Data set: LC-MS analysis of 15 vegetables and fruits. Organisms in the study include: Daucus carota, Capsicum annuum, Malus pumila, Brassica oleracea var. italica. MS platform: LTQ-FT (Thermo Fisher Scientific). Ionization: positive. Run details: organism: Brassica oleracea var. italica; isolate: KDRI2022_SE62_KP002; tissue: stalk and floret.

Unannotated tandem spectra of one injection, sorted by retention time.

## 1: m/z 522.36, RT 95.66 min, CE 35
Ion m/z	INTENSITY
505.37	1000
504.43	232
185.04	68
183.95	365

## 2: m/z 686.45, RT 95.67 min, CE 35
Ion m/z	INTENSITY
668.00	62
654.30	90
651.40	100
650.62	45
645.18	22
636.11	47
633.30	281
615.32	32
587.98	21
507.35	185
489.41	1000
471.31	86
452.97	21
435.40	22
431.00	552
430.00	232
429.01	241
397.30	29
373.26	21
359.93	22
358.60	24
357.13	83
355.98	32
355.15	97
343.04	179
342.24	127
341.05	131
335.40	60
327.11	45
325.15	33
267.08	27
229.07	36

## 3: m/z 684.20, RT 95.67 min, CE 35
Ion m/z	INTENSITY
666.49	31
665.38	38
585.34	48
444.92	23
429.02	1000
358.77	50
355.06	216
341.11	475
324.96	75
280.99	38
266.92	35

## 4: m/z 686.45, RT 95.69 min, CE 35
Ion m/z	INTENSITY
669.64	236
668.88	156
655.34	292
654.30	48
652.43	65
651.62	71
645.34	168
641.21	50
637.40	70
634.46	386
633.16	47
626.96	63
616.56	45
508.32	86
507.33	50
490.37	1000
489.42	458
472.31	84
462.32	59
431.99	519
431.03	409
429.95	196
429.19	120
358.08	89
356.06	68
355.04	89
349.21	46
344.08	191
343.06	270
342.05	160
340.94	173
336.40	78
335.26	96
326.98	47
283.23	51
265.13	55

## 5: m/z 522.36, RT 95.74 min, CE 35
Ion m/z	INTENSITY
505.39	1000
504.47	430
185.00	74
183.97	393

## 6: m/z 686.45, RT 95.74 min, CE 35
Ion m/z	INTENSITY
668.43	54
667.74	67
654.33	140
651.31	102
636.26	96
633.48	337
632.87	44
626.41	22
588.30	21
507.41	129
491.29	22
489.42	1000
471.40	130
435.28	21
431.08	540
430.06	196
429.08	287
379.47	21
360.67	24
357.00	66
355.93	31
355.13	65
343.07	273
342.05	141
340.96	216
335.24	99
269.06	30
267.08	26
251.17	24
229.13	49

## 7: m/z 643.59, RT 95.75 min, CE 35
Ion m/z	INTENSITY
626.28	150
625.30	868
615.19	132
608.02	96
600.17	54
599.36	132
597.02	139
583.43	305
582.17	50
580.39	57
579.40	91
555.48	148
551.23	64
545.38	169
543.60	73
540.41	92
533.40	68
524.79	84
517.61	103
496.33	76
471.28	73
469.56	73
455.42	66
444.82	63
387.17	51
383.32	49
374.45	54
372.17	81
361.26	119
351.25	52
337.49	113
336.44	255
335.40	1000
333.18	77
331.88	57
277.36	70

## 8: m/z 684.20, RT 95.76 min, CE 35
Ion m/z	INTENSITY
667.27	65
666.35	32
653.34	212
652.72	61
650.67	26
649.33	22
635.37	120
625.30	38
603.00	21
586.39	34
429.99	639
428.99	1000
359.76	36
358.61	57
356.05	116
355.11	204
342.07	299
340.99	508
326.11	45
325.04	63
281.11	32
268.03	20
267.06	63
250.91	28
221.08	30

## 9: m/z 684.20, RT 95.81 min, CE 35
Ion m/z	INTENSITY
667.22	36
666.36	39
653.21	232
635.32	143
634.70	20
625.32	52
603.26	38
586.51	28
445.05	45
430.09	602
429.00	1000
359.67	36
358.65	32
356.08	90
355.10	162
342.03	213
341.03	561
325.08	68
281.03	50
267.99	21
266.84	59
250.93	56
221.03	31

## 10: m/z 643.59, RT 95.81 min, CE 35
Ion m/z	INTENSITY
625.27	1000
615.29	38
611.44	117
608.54	90
607.65	93
599.50	49
593.94	100
591.91	57
585.38	39
584.27	32
583.60	133
581.31	41
580.23	83
573.53	93
569.14	45
557.49	40
545.39	60
523.53	34
509.35	31
484.88	65
481.29	42
476.17	34
471.24	43
459.58	51
445.90	54
443.22	64
432.21	45
399.52	61
389.39	84
370.39	36
337.62	51
336.48	127
335.41	263
291.60	40
287.32	31
267.39	38

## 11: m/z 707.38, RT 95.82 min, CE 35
Ion m/z	INTENSITY
689.14	1000
688.27	297
675.31	287
671.24	111
663.52	152
662.80	97
661.05	138
660.17	148
647.43	123
639.99	140
636.71	99
633.92	171
627.42	102
621.42	95
615.41	170
609.48	945
608.52	92
576.39	130
561.13	102
555.59	109
550.43	152
535.06	603
530.18	210
522.26	93
517.08	114
505.33	208
501.10	122
481.71	114
467.28	95
448.39	150
442.85	125
422.30	153
393.56	102
367.16	96
220.92	102
218.94	101

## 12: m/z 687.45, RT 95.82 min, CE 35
Ion m/z	INTENSITY
669.15	378
655.31	429
652.54	168
651.46	90
645.24	111
634.41	276
633.37	150
623.32	69
613.17	57
589.67	60
588.97	167
565.59	76
511.39	75
508.41	191
492.89	59
490.46	1000
489.41	420
472.41	96
432.02	904
431.14	578
430.11	546
429.06	273
398.44	56
360.69	53
358.14	104
357.29	109
356.24	72
349.13	71
343.97	356
342.98	231
342.10	143
341.02	197
327.21	82
281.20	55
269.03	82
229.22	76

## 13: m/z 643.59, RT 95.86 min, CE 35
Ion m/z	INTENSITY
643.42	76
626.78	61
626.05	68
625.35	1000
615.13	42
612.41	131
611.73	96
607.49	81
599.37	52
594.53	46
593.68	72
583.25	143
557.49	58
556.08	48
551.33	41
545.39	127
528.89	41
516.78	60
479.50	54
462.09	59
451.21	42
449.96	54
444.91	66
437.48	47
391.17	53
372.04	51
356.33	61
355.58	70
345.15	45
337.35	52
336.44	214
335.39	507
295.12	42
291.14	40
289.12	86
223.21	55

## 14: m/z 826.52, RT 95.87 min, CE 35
Ion m/z	INTENSITY
826.79	223
808.22	1000
791.39	157
790.65	457
786.19	285
780.56	272
759.67	138
754.48	179
728.54	164
692.44	183
688.76	252
686.22	390
685.50	432
681.43	167
669.62	214
664.63	160
652.48	227
644.37	136
615.48	198
588.55	290
583.64	136
569.45	173
531.27	180
517.72	280
497.53	191
487.40	140
467.45	502
461.36	176
452.78	136
425.18	147
389.33	188
361.18	178
351.39	225
335.22	200
319.28	208
313.47	284

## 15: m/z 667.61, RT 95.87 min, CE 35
Ion m/z	INTENSITY
650.36	172
649.42	1000
638.76	123
635.18	101
623.51	150
621.31	384
613.20	130
609.28	116
607.87	110
600.60	96
596.36	105
593.39	112
585.43	147
569.24	439
551.73	227
536.94	102
535.82	123
514.56	106
507.49	126
479.51	113
429.26	445
417.25	259
415.22	134
394.00	120
389.20	178
385.12	106
373.08	116
357.77	151
353.41	171
341.35	209
335.28	109
329.32	97
313.20	111
289.19	98
286.92	124
265.05	218

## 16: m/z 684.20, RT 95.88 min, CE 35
Ion m/z	INTENSITY
667.36	27
666.37	33
653.29	272
635.26	118
445.12	24
430.00	663
428.95	1000
359.45	38
358.60	48
356.10	108
355.08	191
342.13	215
341.05	549
326.02	22
325.09	66
280.99	52
268.15	34
267.04	56
250.95	25
206.91	22

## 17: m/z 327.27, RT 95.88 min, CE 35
Ion m/z	INTENSITY
311.11	22
310.19	1000
300.17	31
297.09	23
292.19	48
282.16	55
281.54	21
250.17	72
249.18	26
228.20	48
214.12	42
183.92	25
170.03	32
154.91	27
144.01	22
142.96	21
129.97	36
128.98	34
111.03	25

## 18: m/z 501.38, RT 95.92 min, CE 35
Ion m/z	INTENSITY
483.30	1000
465.43	21
427.39	457
409.39	850
370.75	89
353.25	293
335.28	36
307.38	29
255.02	21

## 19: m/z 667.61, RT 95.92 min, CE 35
Ion m/z	INTENSITY
650.45	121
649.40	1000
637.46	94
633.28	116
631.57	89
621.18	289
620.41	285
617.63	85
614.57	80
609.22	78
593.29	226
588.61	93
582.36	82
581.32	106
576.65	77
569.16	263
551.47	125
526.60	116
520.61	78
519.43	81
510.66	76
505.29	113
477.40	208
443.19	113
429.05	202
417.41	96
407.44	85
399.39	120
390.05	101
389.17	172
374.14	78
371.40	88
324.28	145
300.38	99
279.30	92
233.14	94

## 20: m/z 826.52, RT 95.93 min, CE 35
Ion m/z	INTENSITY
826.78	134
808.48	1000
807.50	116
795.11	183
794.48	130
790.71	195
776.07	203
773.30	209
767.43	245
765.09	89
762.86	461
720.83	121
714.41	104
713.62	97
664.48	417
659.96	112
638.29	130
628.25	237
611.71	233
608.50	75
598.03	337
581.29	91
572.01	97
544.41	163
523.85	197
467.50	172
443.21	134
432.53	75
397.32	138
394.53	271
392.16	120
373.11	188
331.10	293
328.23	137
287.51	87
265.16	86

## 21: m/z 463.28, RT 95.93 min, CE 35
Ion m/z	INTENSITY
463.26	690
449.00	87
446.02	265
445.22	1000
444.36	138
429.39	125
428.77	141
417.21	54
405.15	184
403.47	51
395.22	103
390.55	125
389.67	48
389.06	146
376.56	76
375.41	172
373.15	56
371.38	81
365.17	220
349.39	86
329.42	105
318.77	41
311.28	176
305.11	103
296.40	114
283.34	60
271.14	44
231.91	64
225.84	73
223.15	57
221.09	41
214.22	71
209.15	169
208.12	172
199.13	137
192.82	59

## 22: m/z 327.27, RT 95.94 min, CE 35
Ion m/z	INTENSITY
310.18	1000
292.15	27
282.33	32
281.57	22
250.20	57
249.27	22
228.11	48
226.99	21
214.14	48
213.19	46
154.96	20
144.01	26
142.93	26
129.93	24
128.98	28
110.97	23

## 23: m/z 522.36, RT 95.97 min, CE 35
Ion m/z	INTENSITY
504.37	1000
183.99	350

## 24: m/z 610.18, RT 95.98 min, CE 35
Ion m/z	INTENSITY
592.42	65
591.52	67
576.83	50
550.38	33
549.42	60
511.35	32
370.99	51
355.08	1000
284.79	31
281.10	121
268.99	23
266.93	293
250.96	25
221.03	56

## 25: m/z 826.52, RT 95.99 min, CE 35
Ion m/z	INTENSITY
809.49	169
808.55	1000
796.53	247
790.79	117
789.93	104
780.27	152
772.63	196
759.15	117
752.12	236
737.47	185
728.53	106
723.16	92
711.23	201
709.15	90
703.91	138
680.47	156
678.77	94
661.48	116
654.21	152
646.56	172
634.32	87
629.60	96
622.88	335
620.65	258
597.55	188
566.70	121
529.50	269
502.16	88
498.56	168
481.54	106
467.46	398
435.63	152
418.71	218
349.57	104
294.28	98
266.83	120

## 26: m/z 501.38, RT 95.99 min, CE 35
Ion m/z	INTENSITY
483.43	1000
427.38	487
409.30	882
371.06	64
353.30	313
335.26	31
317.28	40
307.39	31

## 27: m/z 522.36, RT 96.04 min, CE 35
Ion m/z	INTENSITY
504.40	1000
184.06	372

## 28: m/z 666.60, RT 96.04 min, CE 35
Ion m/z	INTENSITY
649.34	428
648.40	1000
647.37	364
634.43	139
631.05	155
625.62	136
620.22	193
617.54	300
613.64	304
610.32	518
609.56	627
606.62	305
604.52	350
602.35	135
581.71	181
577.32	274
568.40	644
567.01	136
562.90	129
558.95	176
553.28	345
539.59	129
533.21	126
525.16	360
520.38	173
511.46	227
506.49	130
490.11	123
475.13	129
446.37	304
414.43	170
413.36	160
389.10	206
388.30	201
357.23	142
339.11	234

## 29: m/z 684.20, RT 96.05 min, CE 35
Ion m/z	INTENSITY
666.39	30
665.38	36
585.41	26
445.04	24
428.98	1000
358.60	95
355.07	187
340.94	564
325.15	57
281.08	42
266.94	28
250.92	21
221.07	34

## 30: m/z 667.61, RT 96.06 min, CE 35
Ion m/z	INTENSITY
651.64	100
650.37	200
649.24	1000
643.85	82
638.18	102
636.30	80
635.09	84
631.77	92
625.51	142
618.42	79
614.23	137
593.27	75
583.72	61
573.01	163
569.47	188
551.37	80
537.40	170
518.67	68
497.53	74
469.22	97
459.04	61
435.55	106
421.24	69
415.15	141
403.63	102
388.09	68
371.42	193
363.13	100
361.27	78
341.04	171
333.44	117
313.30	115
307.23	71
283.51	65
216.08	60
208.19	62

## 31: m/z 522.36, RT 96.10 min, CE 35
Ion m/z	INTENSITY
504.36	1000
184.05	332

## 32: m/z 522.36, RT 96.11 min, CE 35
Ion m/z	INTENSITY
505.38	1000
504.40	232
184.97	94
183.98	371

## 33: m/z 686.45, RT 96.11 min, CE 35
Ion m/z	INTENSITY
668.45	105
667.51	51
654.13	40
651.03	63
639.87	21
636.18	29
633.37	257
615.37	25
590.89	23
507.30	286
489.42	1000
471.36	125
430.99	551
430.19	295
429.03	319
358.65	44
357.05	70
355.97	46
355.09	98
343.04	213
342.07	149
341.05	190
335.26	130
327.02	42
281.17	32
269.13	43
267.09	20
229.20	58
227.14	28
223.05	22

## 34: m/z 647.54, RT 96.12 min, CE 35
Ion m/z	INTENSITY
629.48	893
611.45	219
605.45	45
591.25	320
589.20	29
587.39	27
573.53	668
571.62	32
553.38	29
537.24	38
495.74	33
423.32	51
401.65	34
395.19	155
377.27	31
369.23	281
367.27	1000
359.50	38
351.35	78
349.53	58
339.23	78
331.10	45
323.31	87
321.26	84
317.29	672
311.20	42
309.04	49
299.37	73
291.37	52
285.00	44
262.92	32
261.21	519
255.25	38
243.25	234
229.21	29
215.23	28

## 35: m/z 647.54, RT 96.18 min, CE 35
Ion m/z	INTENSITY
629.51	879
611.56	115
601.42	26
591.79	38
591.07	248
573.61	500
571.44	39
567.42	24
545.63	23
523.48	54
497.42	31
479.24	29
403.35	24
395.22	75
387.48	21
369.31	264
367.26	1000
359.25	43
351.23	51
349.13	27
339.26	21
327.17	25
323.40	27
321.29	58
317.36	392
311.16	26
309.13	21
299.35	74
275.28	27
261.23	458
243.20	137
187.15	24

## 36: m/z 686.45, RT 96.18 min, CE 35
Ion m/z	INTENSITY
668.46	63
667.70	55
651.63	34
651.03	44
637.36	22
633.40	231
615.35	21
507.34	220
489.37	1000
471.41	133
449.47	22
446.88	26
431.08	640
430.07	281
428.96	285
397.44	25
380.19	22
379.28	26
360.51	21
358.48	22
357.15	82
356.24	68
355.16	98
343.11	253
342.07	183
341.01	182
335.36	89
326.99	25
268.94	23
261.02	25
229.10	76
227.11	37

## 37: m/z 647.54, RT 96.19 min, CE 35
Ion m/z	INTENSITY
630.56	1000
629.46	447
612.55	208
611.51	88
604.65	56
603.58	71
592.29	293
591.37	237
590.53	121
588.12	63
574.68	608
573.47	565
572.64	120
515.60	62
396.41	89
395.33	95
370.30	218
369.22	271
368.39	536
367.25	702
352.30	109
350.67	68
349.25	51
323.30	58
322.24	73
321.27	96
318.27	267
317.30	501
311.46	52
300.35	84
299.35	169
291.21	85
262.25	429
261.15	975
244.28	139
243.23	366

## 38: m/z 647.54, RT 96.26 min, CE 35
Ion m/z	INTENSITY
629.55	765
628.94	153
615.37	25
611.46	137
591.31	250
590.54	21
573.63	521
572.96	70
571.54	25
547.70	27
537.42	41
497.51	26
395.27	99
369.17	198
367.33	1000
359.30	47
351.28	78
349.34	47
339.37	55
333.38	22
321.13	92
319.30	22
317.32	387
311.24	59
299.34	43
289.28	22
281.24	33
279.24	26
261.17	452
243.14	247
187.14	43

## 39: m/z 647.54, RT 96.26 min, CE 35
Ion m/z	INTENSITY
630.58	1000
629.66	522
612.67	205
611.59	70
604.00	40
592.88	73
592.20	262
591.26	200
574.58	797
573.47	565
438.50	47
396.28	83
395.20	98
370.35	191
369.38	255
368.37	734
367.27	597
359.37	48
352.17	80
351.20	67
350.55	44
322.24	40
321.23	142
318.31	297
317.31	618
312.33	39
311.16	50
309.19	47
299.40	89
295.84	44
291.24	82
282.29	39
262.27	263
261.29	662
244.27	122
243.13	351

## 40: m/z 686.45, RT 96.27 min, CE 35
Ion m/z	INTENSITY
669.46	30
668.52	79
667.68	49
653.12	24
651.36	56
650.22	21
633.36	188
626.51	23
624.51	35
615.30	26
573.59	25
507.38	257
489.42	1000
471.25	123
431.06	576
430.20	275
428.95	282
397.29	31
381.74	21
380.40	44
379.66	21
360.48	44
358.21	26
357.08	94
356.03	52
355.05	74
351.32	20
343.01	267
342.03	172
340.97	234
335.30	96
327.08	35
243.16	24
229.17	69
227.16	25
221.08	24
